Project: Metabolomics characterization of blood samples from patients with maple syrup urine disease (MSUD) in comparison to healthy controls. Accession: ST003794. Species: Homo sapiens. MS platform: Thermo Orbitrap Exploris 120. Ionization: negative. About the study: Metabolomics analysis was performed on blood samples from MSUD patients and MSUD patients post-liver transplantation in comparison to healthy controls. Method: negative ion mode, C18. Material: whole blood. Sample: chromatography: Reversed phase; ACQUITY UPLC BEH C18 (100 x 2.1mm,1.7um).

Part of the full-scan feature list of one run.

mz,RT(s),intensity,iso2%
212.839,433,8.4e5,-
264.880,433,6.6e5,-
512.687,433,6.1e5,-
158.983,433,5.5e5,-
543.627,433,3.8e5,-
575.574,433,3.1e5,-
404.686,433,2.9e5,-
130.991,433,2.3e6,-
204.924,433,1.9e6,-
235.864,433,1.5e6,-
297.817,433,1.4e6,-
147.962,433,1.2e6,-
326.759,433,7.0e5,-
92.910,433,6.9e5,-
239.858,433,6.7e5,-
503.640,433,6.7e5,-
278.857,433,6.6e5,-
460.647,433,6.3e5,-
303.851,433,5.3e5,-
485.669,433,5.3e5,-
410.748,433,5.0e5,-
346.727,433,4.7e5,-
324.762,433,4.1e5,-
489.663,433,3.9e5,-
592.538,433,3.8e5,-
619.556,433,3.8e5,-
407.816,433,3.2e5,-
384.718,433,3.1e5,-
637.528,433,3.0e5,-
100.914,433,2.9e5,-
572.643,433,2.9e5,-
177.905,433,3.1e6,-
179.902,433,1.8e6,-
210.842,433,1.6e6,-
253.835,433,1.5e6,-
237.861,433,1.4e6,-
369.752,433,1.3e6,-
251.838,433,1.3e6,-
154.880,433,1.1e6,-
396.771,433,9.9e5,-
353.778,433,8.9e5,-
367.755,433,8.2e5,-
220.871,433,7.6e5,-
160.915,433,7.3e5,-
487.666,433,6.7e5,-
402.689,433,6.7e5,-
218.874,433,5.3e5,-
218.931,433,5.2e5,-
187.934,433,5.0e5,-
328.756,433,4.9e5,-
545.624,433,4.7e5,-
321.823,433,4.7e5,-
425.713,433,4.4e5,-
528.661,433,4.4e5,-
514.684,433,4.1e5,-
414.742,433,4.1e5,-
247.890,433,3.9e5,-
447.678,433,3.4e5,-
329.854,433,3.2e5,-
171.831,433,3.1e5,-
266.804,434,1.8e6,-
96.959,434,8.5e5,-
136.877,434,7.6e5,-
380.797,434,7.1e5,-
429.707,434,6.7e5,-
400.691,434,6.1e5,-
259.927,434,6.0e5,-
530.658,434,5.0e5,-
462.644,434,4.0e5,-
286.861,434,4.0e5,-
421.792,434,3.9e5,-
221.902,434,3.9e5,-
635.530,434,3.8e5,-
319.825,434,3.7e5,-
310.777,434,3.5e5,-
594.535,434,3.4e5,-
131.034,434,3.0e5,-
152.883,434,2.8e6,-
150.886,434,2.8e6,-
311.794,434,2.7e6,-
295.820,434,2.4e6,-
132.867,434,2.4e6,-
270.798,434,1.9e6,-
371.749,434,9.4e5,-
385.726,434,9.2e5,-
427.710,434,8.2e5,-
394.774,434,7.4e5,-
351.781,434,6.7e5,-
340.809,434,6.6e5,-
92.943,434,6.1e5,-
476.621,434,6.0e5,-
355.775,434,6.0e5,-
398.768,434,5.7e5,-
383.729,434,5.6e5,-
478.618,434,5.3e5,-
276.832,434,4.8e5,-
296.800,434,4.6e5,-
280.826,434,4.6e5,-
561.598,434,4.4e5,-
487.305,434,4.2e5,-
94.941,434,4.2e5,-
452.732,434,4.1e5,-
373.746,434,3.9e5,-
304.832,434,3.8e5,-
586.620,434,3.6e5,-
590.614,434,3.6e5,-
356.710,434,3.6e5,-
164.937,434,3.6e5,-
379.781,434,3.4e5,-
604.591,434,3.3e5,-
381.805,434,3.0e5,-
268.801,435,2.8e6,-
282.778,435,1.7e6,-
412.745,435,7.0e5,-
145.949,435,6.8e5,-
501.643,435,6.4e5,-
292.807,435,6.2e5,-
305.848,435,5.9e5,-
458.650,435,5.8e5,-
340.736,435,5.6e5,-
536.576,435,4.7e5,-
431.704,435,4.3e5,-
215.868,435,4.2e5,-
546.633,435,3.9e5,-
505.637,435,3.3e5,-
230.899,435,3.2e5,-
544.635,435,3.2e5,-
342.733,435,9.4e5,-
158.978,435,6.8e5,-
360.704,435,5.6e5,-
470.703,435,5.4e5,-
162.912,435,5.3e5,-
315.788,435,4.4e5,-
389.720,435,4.3e5,-
468.706,435,3.7e5,-
244.876,435,3.2e5,-
308.780,435,2.9e5,-
224.819,436,1.0e6,-
294.803,436,9.0e5,-
445.681,436,7.0e5,-
418.663,436,6.1e5,-
519.613,436,5.9e5,-
248.921,436,5.0e5,-
158.984,436,4.8e5,-
534.579,436,4.8e5,-
441.687,436,4.8e5,-
234.848,436,4.4e5,-
119.907,436,4.2e5,-
141.867,436,4.1e5,-
548.556,436,4.0e5,-
494.592,436,3.5e5,-
532.582,436,3.3e5,-
486.677,436,3.1e5,-
579.569,436,2.9e5,-
286.772,436,1.7e6,-
742.538,436,7.2e5,-
304.743,436,5.8e5,-
272.795,436,5.4e5,-
575.575,436,4.3e5,-
608.512,436,4.2e5,-
197.817,436,4.2e5,-
376.678,436,3.9e5,-
878.519,436,3.7e5,-
147.029,436,3.4e5,-
552.550,436,3.3e5,-
559.601,436,3.2e5,-
119.951,436,3.0e5,-
163.896,437,3.3e6,-
118.930,437,3.1e6,-
284.775,437,2.6e6,-
166.860,437,1.2e6,-
226.816,437,1.2e6,-
302.746,437,1.2e6,-
168.857,437,1.1e6,-
443.684,437,7.9e5,-
344.730,437,7.7e5,-
119.923,437,6.1e5,-
161.842,437,6.0e5,-
416.665,437,5.5e5,-
255.832,437,4.8e5,-
563.595,437,4.7e5,-
474.623,437,4.4e5,-
577.572,437,4.0e5,-
345.738,437,4.0e5,-
420.659,437,3.9e5,-
184.831,437,3.7e5,-
243.899,437,3.4e5,-
436.633,437,3.1e5,-
170.870,437,2.9e5,-
135.894,437,3.6e6,-
165.894,437,1.8e6,-
300.749,437,1.6e6,-
325.770,437,1.3e6,-
120.927,437,1.2e6,-
358.707,437,8.4e5,-
288.769,437,8.1e5,-
387.723,437,7.7e5,-
343.742,437,6.6e5,-
267.812,437,6.3e5,-
517.616,437,5.3e5,-
316.722,437,5.1e5,-
459.658,437,4.9e5,-
240.793,437,4.5e5,-
362.701,437,4.5e5,-
356.783,437,4.3e5,-
490.597,437,3.5e5,-
116.034,437,3.1e5,-
610.508,437,3.0e5,-
182.834,437,2.9e5,-
137.917,438,2.3e6,-
327.768,438,1.7e6,-
112.895,438,1.2e6,-
298.752,438,1.0e6,-
193.879,438,9.9e5,-
354.786,438,9.1e5,-
352.789,438,7.8e5,-
269.809,438,7.4e5,-
242.790,438,7.2e5,-
195.876,438,6.8e5,-
434.636,438,5.3e5,-
170.854,438,5.3e5,-
461.655,438,5.0e5,-
492.594,438,5.0e5,-
370.760,438,4.4e5,-
401.700,438,4.3e5,-
318.719,438,3.9e5,-
743.542,438,3.8e5,-
428.718,438,3.2e5,-
296.828,438,3.1e5,-
197.758,438,1.4e6,-
830.591,438,1.1e6,-
81.977,438,6.1e5,-
140.872,438,3.4e5,-
880.520,438,2.9e5,-
820.562,439,3.5e6,46
847.581,439,1.3e6,-
124.923,439,7.7e5,-
161.913,439,2.7e6,-
279.920,439,2.4e6,-
175.968,439,2.2e6,-
233.927,439,2.2e6,-
281.917,439,1.5e6,-
212.003,439,1.5e6,-
296.910,440,3.9e6,-
243.755,440,3.6e6,-
239.760,440,3.2e6,-
298.907,440,2.8e6,-
213.950,440,2.5e6,-
794.546,440,2.5e6,43
245.752,440,1.7e6,-
316.707,440,1.6e6,-
212.943,440,1.5e6,-
297.911,440,1.4e6,-
199.856,440,1.3e6,-
318.704,440,1.1e6,-
222.829,440,1.1e6,-
319.818,440,1.1e6,-
184.868,440,1.0e6,-
321.815,440,9.7e5,-
173.842,440,4.0e6,-
208.905,440,3.2e6,-
163.955,440,2.3e6,-
203.799,440,2.3e6,-
272.890,440,1.9e6,-
332.888,440,1.8e6,-
170.847,440,1.8e6,-
178.833,440,1.4e6,-
315.897,441,3.3e6,-
151.873,441,3.3e6,-
330.890,441,2.4e6,-
304.825,441,2.2e6,-
184.879,441,2.1e6,-
300.831,441,1.9e6,-
335.819,441,1.6e6,-
177.836,441,1.4e6,-
296.793,441,1.4e6,-
256.836,441,1.2e6,-
381.826,441,1.2e6,-
338.817,441,1.1e6,-
185.923,441,9.7e5,-
260.767,441,6.9e5,-
255.836,441,3.7e6,-
199.860,441,2.9e6,-
183.927,441,2.9e6,-
399.791,441,2.8e6,-
257.833,441,2.7e6,-
330.785,441,2.6e6,-
337.816,441,2.6e6,-
184.972,441,2.5e6,-
354.806,441,2.3e6,92
397.794,441,1.8e6,-
398.747,441,1.8e6,-
453.699,441,1.5e6,-
322.799,441,1.4e6,-
156.908,441,1.4e6,-
280.788,441,1.3e6,-
471.759,441,1.2e6,-
333.779,441,1.2e6,-
332.782,441,1.2e6,-
169.934,441,1.1e6,-
198.876,441,8.1e5,-
294.796,442,3.0e6,-
386.722,442,1.9e6,-
234.772,442,1.7e6,-
351.756,442,1.7e6,-
352.809,442,1.6e6,-
401.788,442,1.6e6,-
293.800,442,1.5e6,-
166.832,442,1.4e6,-
353.785,442,1.4e6,-
353.742,442,1.3e6,-
136.936,442,1.0e6,-
201.858,442,3.9e6,-
232.800,442,3.8e6,-
331.761,442,3.7e6,-
423.687,442,3.1e6,-
295.780,442,3.0e6,-
388.719,442,2.8e6,-
357.779,442,2.4e6,-
405.721,442,2.4e6,-
297.778,442,2.1e6,-
429.678,442,2.1e6,-
130.860,442,2.0e6,-
157.944,442,2.0e6,-
326.791,442,2.0e6,-
327.767,442,1.7e6,-
140.886,442,1.7e6,-
203.855,442,1.6e6,-
234.905,442,1.5e6,-
232.811,442,1.3e6,-
396.750,442,1.3e6,-
98.924,442,1.2e6,-
420.646,442,1.2e6,-
456.767,442,1.0e6,-
400.745,442,1.0e6,-
336.795,443,3.7e6,-
270.759,443,3.6e6,-
96.927,443,3.3e6,-
130.915,443,2.9e6,-
282.770,443,2.9e6,-
155.945,443,2.6e6,-
272.756,443,2.6e6,-
492.608,443,2.6e6,-
315.792,443,2.4e6,-
430.674,443,2.2e6,-
204.848,443,2.2e6,-
341.790,443,2.1e6,-
226.871,443,2.0e6,-
402.722,443,2.0e6,-
156.966,443,2.0e6,-
157.914,443,1.9e6,-
438.706,443,1.6e6,-
308.773,443,1.6e6,-
433.735,443,1.6e6,-
140.948,443,1.6e6,-
214.877,443,1.5e6,-
266.764,443,1.5e6,-
395.692,443,1.5e6,-
500.640,443,1.5e6,-
423.707,443,1.5e6,-
280.773,443,1.5e6,-
293.783,443,1.4e6,-
236.905,443,1.3e6,-
168.937,443,1.2e6,-
510.668,443,1.2e6,-
476.640,443,1.1e6,-
210.840,443,1.1e6,-
418.743,443,1.0e6,-
384.724,443,1.0e6,-
414.722,443,1.0e6,-
306.776,443,9.2e5,-
416.651,443,4.0e6,-
376.766,443,4.0e6,-
206.845,443,3.8e6,-
206.908,443,3.7e6,-
425.684,443,3.7e6,-
331.781,443,3.6e6,-
284.768,443,3.6e6,-
309.801,443,3.2e6,-
398.685,443,3.1e6,-
355.782,443,3.1e6,-
130.861,443,3.0e6,-
407.718,443,2.8e6,-
328.788,443,2.7e6,-
334.755,443,2.6e6,-
433.716,443,2.6e6,-
226.745,443,2.5e6,-
412.657,443,2.4e6,-
400.683,443,2.3e6,-
208.843,443,2.3e6,-
333.758,443,2.2e6,-
113.923,443,2.1e6,-
418.649,443,2.1e6,-
415.655,443,2.0e6,-
437.710,443,2.0e6,-
502.636,443,1.9e6,-
390.716,443,1.9e6,-
451.702,443,1.9e6,-
417.652,443,1.9e6,-
493.609,443,1.5e6,-
